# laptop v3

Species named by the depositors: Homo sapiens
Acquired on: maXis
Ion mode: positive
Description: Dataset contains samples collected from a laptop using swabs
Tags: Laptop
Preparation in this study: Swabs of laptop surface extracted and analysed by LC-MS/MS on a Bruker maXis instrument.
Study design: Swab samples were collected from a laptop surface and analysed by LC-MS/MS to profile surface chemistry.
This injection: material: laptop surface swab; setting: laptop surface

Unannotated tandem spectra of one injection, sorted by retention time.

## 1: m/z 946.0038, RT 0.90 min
235.090 : 35,
261.196 : 35,
293.144 : 24,
428.955 : 36,
429.780 : 23,
434.907 : 35,
455.944 : 29,
520.967 : 28,
638.998 : 35,
644.818 : 33,
647.805 : 28,
648.975 : 25,
675.027 : 26,
708.191 : 23,
719.241 : 32,
733.347 : 30,
761.260 : 40,
810.156 : 36,
825.676 : 35,
858.778 : 30,
864.995 : 24,
881.933 : 27,
907.738 : 27,
938.112 : 26,
941.044 : 34,
943.992 : 999,
944.398 : 29,
945.998 : 142

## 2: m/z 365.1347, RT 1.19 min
75.920 : 100,
109.100 : 113,
125.058 : 84,
134.068 : 105,
149.071 : 110,
164.074 : 102,
177.915 : 123,
193.059 : 97,
195.087 : 105,
205.018 : 110,
217.861 : 107,
221.108 : 92,
243.096 : 105,
268.979 : 105,
283.133 : 84,
285.876 : 126,
286.092 : 92,
298.882 : 100,
299.150 : 92,
300.886 : 102,
308.013 : 139,
323.217 : 113,
341.259 : 84,
347.191 : 92,
360.345 : 84,
363.182 : 92,
363.214 : 87,
365.133 : 999

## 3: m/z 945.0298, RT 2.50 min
135.002 : 666,
223.135 : 596,
235.105 : 806,
404.472 : 999,
417.225 : 771,
420.986 : 614,
471.812 : 561,
525.999 : 614,
527.085 : 579,
556.686 : 877,
621.670 : 719,
647.795 : 614,
683.860 : 666,
695.878 : 648,
703.701 : 579,
717.813 : 648,
736.296 : 789,
750.397 : 648,
758.898 : 736,
763.808 : 614,
781.991 : 789,
788.070 : 719,
789.282 : 579,
790.802 : 648,
802.420 : 614,
854.570 : 614,
866.956 : 684,
940.990 : 666

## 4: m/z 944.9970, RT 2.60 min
152.082 : 159,
193.010 : 195,
197.087 : 159,
209.087 : 142,
240.095 : 149,
289.147 : 116,
400.944 : 149,
429.507 : 162,
432.480 : 169,
540.741 : 136,
591.207 : 159,
596.164 : 106,
601.024 : 109,
605.899 : 129,
625.150 : 119,
628.271 : 112,
685.946 : 119,
693.990 : 106,
717.829 : 112,
731.183 : 136,
731.963 : 132,
750.473 : 102,
822.662 : 116,
839.741 : 165,
866.440 : 175,
910.742 : 126,
942.954 : 159,
944.990 : 999

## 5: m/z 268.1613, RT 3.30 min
93.070 : 914,
107.101 : 508,
109.100 : 999,
134.940 : 525,
139.006 : 626,
139.074 : 609,
141.053 : 762,
151.110 : 863,
152.961 : 592,
161.137 : 609,
181.086 : 491,
190.845 : 779,
197.243 : 694,
199.091 : 813,
207.102 : 576,
209.070 : 406,
209.122 : 863,
211.203 : 813,
224.995 : 711,
228.036 : 457,
230.056 : 779,
234.949 : 796,
239.030 : 694,
241.901 : 508,
249.148 : 474,
256.029 : 830,
266.082 : 626,
266.127 : 339

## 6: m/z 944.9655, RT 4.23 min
136.002 : 671,
163.127 : 921,
183.093 : 640,
193.115 : 609,
231.140 : 796,
235.096 : 640,
244.130 : 671,
343.190 : 671,
447.744 : 640,
457.853 : 718,
467.868 : 734,
492.275 : 656,
502.306 : 718,
507.292 : 827,
549.829 : 687,
569.360 : 609,
573.105 : 999,
653.924 : 734,
691.991 : 843,
694.085 : 843,
723.916 : 702,
725.366 : 999,
725.752 : 671,
745.378 : 843,
750.207 : 702,
753.773 : 734,
761.074 : 749,
880.121 : 859

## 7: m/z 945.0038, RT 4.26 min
153.094 : 712,
167.101 : 727,
181.107 : 666,
213.129 : 817,
217.096 : 712,
281.209 : 621,
300.214 : 606,
349.154 : 545,
377.224 : 712,
448.472 : 757,
526.332 : 666,
555.096 : 999,
654.748 : 636,
666.750 : 666,
705.437 : 757,
707.435 : 636,
731.221 : 712,
737.974 : 590,
762.594 : 590,
776.446 : 727,
780.246 : 606,
810.988 : 742,
826.401 : 590,
834.942 : 712,
858.819 : 590,
861.466 : 712,
863.891 : 575,
907.492 : 606

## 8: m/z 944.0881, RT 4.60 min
115.051 : 444,
205.138 : 481,
208.079 : 500,
241.039 : 490,
242.114 : 573,
267.160 : 388,
268.960 : 388,
275.126 : 398,
275.192 : 592,
302.178 : 509,
333.214 : 351,
347.177 : 370,
455.694 : 999,
472.218 : 388,
525.005 : 351,
622.369 : 416,
643.329 : 379,
648.899 : 388,
649.867 : 398,
669.536 : 351,
719.167 : 351,
790.126 : 379,
797.819 : 388,
815.548 : 398,
820.975 : 425,
824.871 : 388,
940.867 : 490,
944.087 : 564

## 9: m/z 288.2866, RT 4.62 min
83.887 : 112,
102.093 : 103,
120.102 : 294,
128.956 : 79,
131.001 : 98,
145.161 : 54,
153.021 : 90,
167.088 : 101,
171.096 : 90,
181.003 : 84,
181.107 : 109,
183.004 : 128,
187.007 : 114,
202.931 : 112,
203.104 : 87,
204.222 : 114,
205.084 : 106,
212.239 : 101,
222.094 : 76,
223.171 : 101,
226.256 : 82,
229.191 : 122,
239.067 : 109,
241.048 : 114,
243.928 : 101,
244.273 : 122,
250.072 : 95,
288.289 : 999

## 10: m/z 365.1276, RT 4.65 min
149.061 : 982,
160.946 : 753,
165.048 : 622,
175.181 : 622,
177.131 : 540,
193.051 : 639,
193.079 : 540,
195.018 : 802,
198.035 : 622,
199.102 : 868,
210.958 : 999,
221.256 : 737,
243.106 : 671,
258.977 : 868,
261.966 : 753,
275.219 : 671,
277.026 : 688,
277.145 : 802,
283.113 : 655,
288.218 : 655,
291.143 : 475,
307.026 : 639,
317.133 : 491,
319.194 : 573,
321.200 : 671,
323.146 : 524,
347.177 : 819,
363.175 : 688

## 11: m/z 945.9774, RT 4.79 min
181.067 : 93,
197.076 : 69,
202.987 : 78,
226.950 : 68,
227.097 : 85,
282.167 : 73,
301.238 : 114,
349.207 : 75,
385.058 : 68,
390.356 : 84,
391.425 : 94,
399.254 : 69,
434.923 : 69,
436.256 : 93,
492.182 : 78,
494.006 : 82,
518.972 : 77,
589.999 : 77,
636.397 : 69,
652.730 : 82,
661.763 : 71,
667.783 : 89,
711.121 : 69,
727.816 : 100,
730.060 : 78,
852.328 : 77,
881.130 : 93,
943.992 : 999

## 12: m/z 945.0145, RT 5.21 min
161.039 : 809,
167.083 : 654,
205.115 : 758,
301.020 : 913,
313.034 : 896,
351.730 : 775,
374.201 : 672,
385.850 : 689,
386.237 : 999,
413.297 : 654,
439.893 : 689,
448.206 : 775,
470.922 : 707,
634.361 : 879,
674.933 : 741,
700.996 : 862,
718.483 : 741,
753.412 : 775,
762.840 : 707,
765.826 : 775,
791.422 : 793,
803.281 : 741,
808.995 : 724,
811.304 : 844,
817.826 : 741,
831.984 : 758,
859.966 : 827,
875.153 : 741

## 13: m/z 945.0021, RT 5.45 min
114.029 : 359,
226.947 : 281,
239.134 : 336,
335.210 : 359,
403.097 : 343,
416.936 : 297,
430.906 : 328,
457.261 : 312,
533.312 : 390,
625.274 : 328,
634.056 : 382,
635.730 : 328,
639.405 : 297,
647.005 : 281,
655.114 : 289,
656.412 : 312,
658.804 : 367,
679.114 : 414,
715.848 : 359,
768.315 : 312,
789.449 : 531,
791.909 : 328,
827.122 : 289,
827.557 : 320,
838.928 : 320,
865.878 : 289,
902.442 : 312,
944.995 : 999

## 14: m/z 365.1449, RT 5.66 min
163.142 : 922,
177.091 : 768,
199.032 : 480,
203.106 : 999,
209.113 : 787,
213.021 : 692,
227.118 : 941,
241.743 : 557,
243.083 : 673,
249.161 : 999,
251.883 : 692,
256.901 : 384,
263.138 : 384,
263.202 : 557,
265.157 : 576,
279.806 : 557,
293.086 : 768,
327.203 : 749,
345.195 : 980,
348.192 : 864,
349.198 : 768,
363.178 : 576,
363.247 : 557

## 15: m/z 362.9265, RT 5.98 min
58.934 : 661,
115.059 : 784,
135.090 : 538,
227.958 : 615,
279.151 : 999,
282.144 : 645,
294.251 : 384,
295.197 : 522,
317.040 : 722,
320.936 : 323,
360.228 : 630,
361.225 : 446,
361.255 : 569

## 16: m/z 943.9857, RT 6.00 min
184.076 : 103,
226.956 : 74,
337.113 : 89,
369.213 : 76,
410.058 : 68,
445.361 : 63,
446.259 : 70,
481.127 : 82,
514.857 : 74,
572.837 : 87,
602.853 : 80,
649.876 : 72,
667.103 : 65,
667.694 : 101,
670.436 : 63,
714.300 : 95,
741.722 : 74,
745.887 : 66,
768.062 : 97,
782.118 : 78,
785.536 : 110,
830.224 : 66,
856.424 : 66,
874.031 : 66,
909.421 : 66,
920.809 : 63,
940.976 : 84,
943.989 : 999

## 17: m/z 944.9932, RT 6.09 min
158.961 : 278,
162.055 : 389,
203.010 : 271,
263.151 : 278,
265.958 : 347,
273.144 : 257,
307.175 : 264,
327.215 : 264,
332.909 : 333,
336.201 : 271,
396.053 : 312,
428.881 : 312,
460.998 : 257,
473.303 : 298,
485.174 : 319,
537.960 : 361,
662.371 : 368,
674.768 : 278,
675.812 : 305,
719.257 : 264,
764.093 : 264,
768.574 : 354,
769.026 : 257,
834.717 : 291,
838.830 : 312,
839.573 : 319,
860.386 : 257,
944.987 : 999

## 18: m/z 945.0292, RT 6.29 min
133.987 : 529,
158.963 : 558,
209.121 : 573,
217.098 : 617,
226.948 : 529,
279.241 : 558,
330.913 : 588,
347.039 : 779,
352.902 : 676,
356.895 : 779,
362.911 : 558,
531.467 : 514,
534.166 : 617,
551.830 : 514,
557.323 : 529,
600.809 : 529,
608.908 : 779,
622.244 : 999,
676.851 : 705,
692.869 : 543,
699.280 : 720,
707.312 : 558,
743.856 : 558,
773.306 : 823,
776.871 : 514,
808.367 : 529,
865.094 : 529,
904.946 : 558

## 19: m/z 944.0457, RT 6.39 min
132.090 : 811,
158.971 : 867,
195.068 : 999,
226.959 : 980,
259.210 : 622,
265.157 : 754,
265.954 : 735,
337.097 : 942,
356.925 : 811,
401.927 : 849,
413.013 : 735,
429.659 : 905,
461.245 : 905,
475.056 : 811,
505.863 : 811,
523.283 : 679,
570.839 : 886,
601.383 : 849,
608.878 : 830,
691.796 : 641,
694.838 : 905,
695.362 : 735,
773.471 : 849,
796.419 : 697,
822.466 : 923,
853.306 : 735,
878.591 : 773,
922.582 : 792

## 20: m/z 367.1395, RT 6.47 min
107.966 : 84,
109.095 : 79,
129.983 : 95,
163.028 : 81,
181.085 : 86,
185.083 : 61,
185.896 : 72,
225.114 : 93,
235.147 : 95,
243.102 : 68,
256.018 : 47,
272.907 : 81,
290.931 : 70,
320.854 : 52,
350.280 : 129,
365.135 : 999,
365.217 : 81

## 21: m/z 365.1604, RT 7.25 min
129.078 : 506,
149.023 : 620,
158.966 : 847,
184.892 : 569,
186.926 : 354,
203.132 : 468,
223.132 : 708,
226.951 : 860,
230.916 : 405,
250.119 : 455,
277.139 : 418,
301.204 : 455,
317.200 : 354,
331.145 : 557,
362.244 : 999,
362.701 : 418,
363.171 : 519,
363.205 : 632,
363.260 : 569

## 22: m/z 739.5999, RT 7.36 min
159.019 : 118,
159.971 : 123,
177.123 : 140,
184.885 : 120,
189.053 : 129,
197.970 : 104,
226.952 : 297,
243.931 : 143,
264.928 : 98,
265.964 : 179,
267.166 : 123,
321.247 : 101,
380.917 : 118,
381.297 : 999,
382.303 : 389,
383.308 : 123,
384.196 : 106,
385.233 : 101,
408.791 : 109,
430.919 : 109,
435.110 : 106,
453.329 : 112,
460.815 : 118,
464.168 : 129,
523.294 : 106,
608.433 : 98,
698.477 : 129,
735.481 : 104

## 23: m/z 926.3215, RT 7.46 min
176.016 : 128,
177.936 : 130,
197.979 : 150,
212.946 : 153,
226.954 : 325,
237.971 : 133,
245.951 : 139,
248.913 : 130,
256.971 : 158,
287.897 : 147,
297.100 : 133,
306.361 : 128,
323.260 : 128,
323.889 : 128,
340.914 : 144,
431.947 : 191,
433.937 : 172,
461.994 : 133,
564.960 : 191,
565.969 : 147,
640.714 : 144,
677.971 : 352,
678.962 : 214,
789.994 : 147,
922.015 : 999,
922.130 : 194,
923.015 : 907,
924.014 : 328

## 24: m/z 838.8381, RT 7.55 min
186.138 : 125,
226.951 : 999,
294.938 : 103,
334.078 : 141,
360.938 : 111,
362.933 : 388,
419.417 : 136,
430.909 : 337,
431.959 : 111,
440.940 : 109,
441.956 : 109,
469.940 : 111,
480.922 : 119,
487.323 : 117,
508.918 : 138,
524.814 : 117,
549.926 : 106,
555.893 : 152,
562.971 : 103,
566.883 : 198,
568.908 : 111,
597.490 : 109,
655.409 : 109,
699.796 : 103,
702.854 : 266,
770.991 : 106,
804.093 : 111,
836.546 : 111

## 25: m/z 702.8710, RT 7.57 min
158.966 : 274,
203.069 : 106,
226.952 : 999,
228.967 : 119,
257.048 : 109,
266.000 : 116,
291.892 : 104,
292.977 : 109,
294.950 : 129,
296.946 : 116,
343.924 : 116,
359.879 : 104,
362.927 : 465,
365.201 : 198,
375.252 : 124,
430.918 : 198,
431.298 : 116,
431.909 : 111,
498.896 : 106,
566.890 : 111,
572.843 : 121,
593.012 : 134,
633.591 : 106,
647.522 : 168,
670.467 : 114,
670.951 : 119,
699.549 : 111,
700.617 : 136

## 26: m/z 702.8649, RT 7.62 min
158.963 : 124,
224.983 : 105,
226.951 : 999,
294.938 : 219,
296.997 : 103,
297.988 : 124,
305.109 : 121,
311.934 : 105,
331.666 : 126,
338.140 : 107,
349.916 : 126,
362.258 : 126,
362.928 : 324,
365.148 : 306,
379.920 : 103,
391.846 : 103,
430.913 : 441,
444.866 : 128,
496.191 : 112,
554.365 : 117,
558.390 : 107,
565.007 : 105,
566.880 : 163,
664.415 : 131,
664.964 : 138,
670.462 : 105,
681.127 : 126,
699.523 : 114

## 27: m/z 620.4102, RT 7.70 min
108.130 : 103,
129.897 : 108,
226.953 : 477,
231.110 : 103,
257.201 : 100,
265.955 : 93,
270.976 : 103,
291.227 : 113,
293.128 : 95,
311.292 : 105,
320.855 : 93,
331.192 : 105,
336.956 : 120,
363.205 : 113,
366.135 : 113,
398.873 : 108,
403.397 : 105,
485.145 : 95,
487.368 : 95,
586.912 : 125,
616.568 : 90,
617.077 : 95,
617.422 : 120,
617.569 : 90,
618.340 : 143,
618.441 : 90,
618.565 : 100,
620.415 : 999

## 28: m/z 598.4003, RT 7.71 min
129.986 : 104,
158.961 : 117,
189.050 : 112,
190.963 : 84,
215.050 : 109,
226.950 : 203,
231.969 : 109,
237.094 : 109,
308.886 : 107,
327.039 : 122,
329.243 : 109,
331.257 : 86,
355.316 : 107,
362.930 : 135,
382.296 : 84,
392.098 : 109,
395.101 : 89,
399.274 : 92,
427.964 : 104,
428.317 : 180,
465.217 : 122,
465.296 : 86,
475.175 : 114,
505.252 : 122,
553.374 : 107,
562.392 : 97,
596.373 : 102,
598.398 : 999

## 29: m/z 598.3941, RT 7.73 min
104.873 : 94,
133.160 : 110,
158.967 : 213,
166.092 : 130,
175.924 : 103,
175.966 : 107,
192.927 : 96,
197.976 : 96,
216.926 : 107,
221.043 : 128,
226.948 : 358,
238.926 : 94,
256.956 : 101,
271.903 : 114,
292.930 : 94,
294.935 : 92,
332.210 : 85,
347.855 : 83,
362.927 : 99,
393.904 : 96,
418.827 : 90,
423.197 : 85,
493.176 : 85,
515.346 : 110,
544.433 : 90,
595.393 : 92,
596.386 : 119,
598.398 : 999

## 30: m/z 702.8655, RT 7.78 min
92.987 : 105,
121.000 : 108,
158.969 : 182,
226.951 : 999,
226.990 : 117,
227.955 : 123,
228.950 : 105,
255.936 : 128,
265.145 : 126,
291.893 : 105,
295.938 : 112,
296.991 : 141,
301.214 : 126,
353.777 : 108,
362.926 : 231,
397.230 : 115,
430.917 : 348,
431.909 : 110,
469.315 : 128,
524.814 : 110,
566.919 : 144,
599.290 : 132,
623.173 : 103,
634.863 : 139,
670.473 : 137,
670.952 : 148,
672.483 : 101,
680.147 : 130
